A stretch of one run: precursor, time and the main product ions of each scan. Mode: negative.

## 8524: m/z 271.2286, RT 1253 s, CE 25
76.0933 , 15 / 147.9524 , 16 / 228.8055 , 16 /
271.2279 , 100

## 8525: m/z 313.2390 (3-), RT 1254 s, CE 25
75.0065 , 100 / 77.5600 , 29 / 84.9571 , 27 /
97.4772 , 43 / 98.4152 , 29 / 114.9349 , 45 /
178.2094 , 25 / 225.2503 , 26 / 233.6529 , 27 /
244.8930 , 49 / 255.2322 , 30 / 307.2711 , 25 /
313.2378 , 80 / 424.8219 , 26 / 575.7018 , 38 /
575.7850 , 80 / 588.8881 , 26

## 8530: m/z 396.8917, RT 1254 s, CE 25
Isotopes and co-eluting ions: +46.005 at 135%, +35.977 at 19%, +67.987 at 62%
83.8730 , 52 / 90.9311 , 54 / 92.1288 , 52 /
116.1534 , 55 / 143.8186 , 57 / 146.9227 , 82 /
175.8704 , 59 / 192.9283 , 73 / 260.8817 , 100 /
342.2791 , 44 / 350.0367 , 52 / 359.1711 , 56 /
389.4602 , 50

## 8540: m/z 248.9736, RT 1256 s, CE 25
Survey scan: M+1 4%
112.9844 , 2 / 248.9732 , 100

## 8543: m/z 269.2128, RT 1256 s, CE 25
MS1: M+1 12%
172.8941 , 9 / 197.0119 , 10 / 269.2122 , 100

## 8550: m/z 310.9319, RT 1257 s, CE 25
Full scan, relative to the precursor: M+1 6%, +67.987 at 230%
146.9601 , 7 / 174.9555 , 100 / 273.2194 , 6

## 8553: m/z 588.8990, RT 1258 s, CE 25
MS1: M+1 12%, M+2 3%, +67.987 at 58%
104.7312 , 18 / 112.9843 , 100 / 117.4646 , 15 /
161.5219 , 16 / 248.9608 , 93 / 575.7085 , 56

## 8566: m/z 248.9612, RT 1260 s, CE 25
112.9843 , 100

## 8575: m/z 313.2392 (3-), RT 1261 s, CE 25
75.0066 , 77 / 93.5042 , 23 / 97.4785 , 68 /
114.9343 , 44 / 160.0940 , 22 / 168.1100 , 22 /
176.9097 , 27 / 235.2463 , 23 / 244.8973 , 32 /
248.9729 , 34 / 313.2364 , 100 / 399.7465 , 25 /
408.0241 , 21 / 537.6069 , 21 / 716.0949 , 24 /
748.5648 , 26 / 827.2751 , 26

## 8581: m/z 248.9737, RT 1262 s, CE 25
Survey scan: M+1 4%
112.9843 , 2 / 248.9732 , 100

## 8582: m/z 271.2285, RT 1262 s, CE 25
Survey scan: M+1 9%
97.9442 , 15 / 130.0103 , 14 / 271.2283 , 100

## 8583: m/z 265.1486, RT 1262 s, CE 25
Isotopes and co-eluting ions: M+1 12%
91.0686 , 8 / 96.9582 , 15 / 196.8932 , 9 /
219.8463 , 10 / 265.1478 , 100

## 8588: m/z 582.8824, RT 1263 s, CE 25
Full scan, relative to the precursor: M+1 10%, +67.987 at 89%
85.1155 , 54 / 174.9560 , 100 / 185.1418 , 62 /
242.9444 , 96 / 405.4182 , 58 / 573.2813 , 59

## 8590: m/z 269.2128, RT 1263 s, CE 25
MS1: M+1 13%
96.8645 , 9 / 269.2120 , 100

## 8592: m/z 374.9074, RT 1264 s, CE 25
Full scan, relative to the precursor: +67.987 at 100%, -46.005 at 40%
84.4373 , 30 / 97.4756 , 28 / 102.9548 , 100 /
106.3632 , 25 / 118.0487 , 31 / 306.5582 , 33 /
358.2223 , 27

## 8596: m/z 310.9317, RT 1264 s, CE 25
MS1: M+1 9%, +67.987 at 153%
75.6983 , 6 / 97.4760 , 7 / 97.4815 , 7 /
119.6121 , 6 / 128.4216 , 7 / 146.9603 , 6 /
174.9554 , 100 / 176.3282 , 5 / 253.5015 , 7

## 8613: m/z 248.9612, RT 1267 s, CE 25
112.9844 , 100

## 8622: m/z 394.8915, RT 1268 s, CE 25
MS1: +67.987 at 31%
146.9379 , 73 / 190.9283 , 100 / 284.1540 , 44 /
336.9903 , 50 / 355.3583 , 49

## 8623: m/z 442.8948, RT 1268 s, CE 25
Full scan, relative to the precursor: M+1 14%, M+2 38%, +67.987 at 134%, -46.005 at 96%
97.4773 , 47 / 102.9550 , 100 / 105.6075 , 32 /
123.3560 , 29 / 158.7406 , 33

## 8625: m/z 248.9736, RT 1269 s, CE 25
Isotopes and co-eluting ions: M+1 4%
112.9844 , 2 / 248.9732 , 100

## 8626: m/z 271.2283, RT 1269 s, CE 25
154.8345 , 18 / 253.1784 , 20 / 271.2274 , 100

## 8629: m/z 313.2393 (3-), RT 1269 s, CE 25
75.0067 , 84 / 80.3823 , 36 / 80.9460 , 35 /
97.4771 , 48 / 100.4945 , 36 / 114.9346 , 36 /
244.8948 , 44 / 248.9728 , 43 / 269.2101 , 45 /
313.2385 , 100 / 361.8472 , 37 / 575.5214 , 42 /
575.6914 , 76 / 575.7740 , 75 / 681.4542 , 40

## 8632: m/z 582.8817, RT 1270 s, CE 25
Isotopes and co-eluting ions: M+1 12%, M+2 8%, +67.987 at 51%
114.1505 , 68 / 174.9552 , 100 / 188.8243 , 58 /
238.1316 , 66 / 242.9422 , 80 / 512.0262 , 80

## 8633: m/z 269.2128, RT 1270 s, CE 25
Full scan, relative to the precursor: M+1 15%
80.5475 , 9 / 97.4765 , 32 / 138.6000 , 9 /
192.4157 , 11 / 197.1864 , 9 / 209.5633 , 12 /
269.2126 , 100

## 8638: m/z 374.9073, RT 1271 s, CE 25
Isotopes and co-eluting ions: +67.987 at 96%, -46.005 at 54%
97.4756 , 33 / 102.9549 , 100 / 150.1834 , 31 /
275.5121 , 30

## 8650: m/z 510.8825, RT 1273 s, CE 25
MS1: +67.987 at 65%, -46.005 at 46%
102.9550 , 100 / 167.7055 , 89 / 236.5222 , 90 /
452.8241 , 87 / 456.3215 , 98

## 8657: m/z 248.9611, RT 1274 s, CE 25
112.9844 , 100

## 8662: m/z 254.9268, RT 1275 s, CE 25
78.9573 , 14 / 82.8967 , 6 / 92.9348 , 6 /
168.8212 , 7 / 186.9406 , 100

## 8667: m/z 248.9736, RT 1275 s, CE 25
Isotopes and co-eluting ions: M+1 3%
112.9844 , 2 / 248.9732 , 100

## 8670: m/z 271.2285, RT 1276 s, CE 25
85.0238 , 19 / 113.1481 , 19 / 271.2278 , 100

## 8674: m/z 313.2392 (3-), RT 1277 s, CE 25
75.0066 , 100 / 75.0105 , 39 / 77.2503 , 37 /
82.1688 , 40 / 97.4759 , 37 / 114.9349 , 68 /
117.2794 , 35 / 126.3570 , 35 / 244.8955 , 72 /
313.2375 , 99 / 466.0760 , 36 / 575.5134 , 98 /
575.5971 , 73

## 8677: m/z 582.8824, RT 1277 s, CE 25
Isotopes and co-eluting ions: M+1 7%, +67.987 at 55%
97.4781 , 31 / 106.1809 , 21 / 174.9554 , 100 /
242.9430 , 60 / 299.4263 , 23

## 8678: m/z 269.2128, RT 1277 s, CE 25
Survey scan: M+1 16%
86.8453 , 12 / 97.4801 , 15 / 184.4556 , 11 /
269.2119 , 100

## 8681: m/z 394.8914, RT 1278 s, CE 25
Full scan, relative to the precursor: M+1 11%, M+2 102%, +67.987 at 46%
97.4769 , 56 / 146.9378 , 89 / 168.6139 , 34 /
178.6102 , 35 / 190.9278 , 100 / 264.1717 , 35

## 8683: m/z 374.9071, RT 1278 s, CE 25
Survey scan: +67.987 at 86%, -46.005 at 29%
78.6819 , 22 / 97.4759 , 21 / 102.9550 , 100 /
143.9267 , 21 / 239.2961 , 21 / 258.4057 , 25

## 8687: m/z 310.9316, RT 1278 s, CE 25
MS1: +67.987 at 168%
97.4763 , 8 / 146.9599 , 10 / 150.6371 , 5 /
155.5944 , 5 / 174.9555 , 100

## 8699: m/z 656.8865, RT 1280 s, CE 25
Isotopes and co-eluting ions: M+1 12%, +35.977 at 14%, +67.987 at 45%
112.9842 , 100 / 248.9607 , 45 / 265.0226 , 35 /
283.9044 , 33 / 291.1113 , 30 / 317.9140 , 33 /
357.1544 , 35 / 509.8006 , 45 / 635.4468 , 32 /
651.3603 , 34

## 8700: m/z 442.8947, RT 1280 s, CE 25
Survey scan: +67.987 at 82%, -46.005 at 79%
97.4799 , 65 / 102.9552 , 100 / 404.3435 , 46 /
431.3568 , 46

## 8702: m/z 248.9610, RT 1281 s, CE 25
112.9844 , 100

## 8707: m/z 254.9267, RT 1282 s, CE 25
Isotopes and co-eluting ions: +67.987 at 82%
78.9572 , 11 / 112.9837 , 8 / 126.0942 , 6 /
186.9403 , 100

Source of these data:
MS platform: Thermo Q Exactive Orbitrap
Study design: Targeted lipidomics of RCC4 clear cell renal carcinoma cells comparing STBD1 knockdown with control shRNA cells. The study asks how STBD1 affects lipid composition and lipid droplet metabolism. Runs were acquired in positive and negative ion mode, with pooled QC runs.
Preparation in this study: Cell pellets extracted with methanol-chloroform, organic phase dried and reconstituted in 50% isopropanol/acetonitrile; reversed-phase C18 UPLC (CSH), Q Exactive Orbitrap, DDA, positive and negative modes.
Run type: pooled QC
Method: negative ion mode
Sample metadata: material: Renal cancer cells (RCC4)
Title: Targeted Lipidomic Profiling of STBD1 Knockdown in Clear Cell Renal Carcinoma Cells
Accession: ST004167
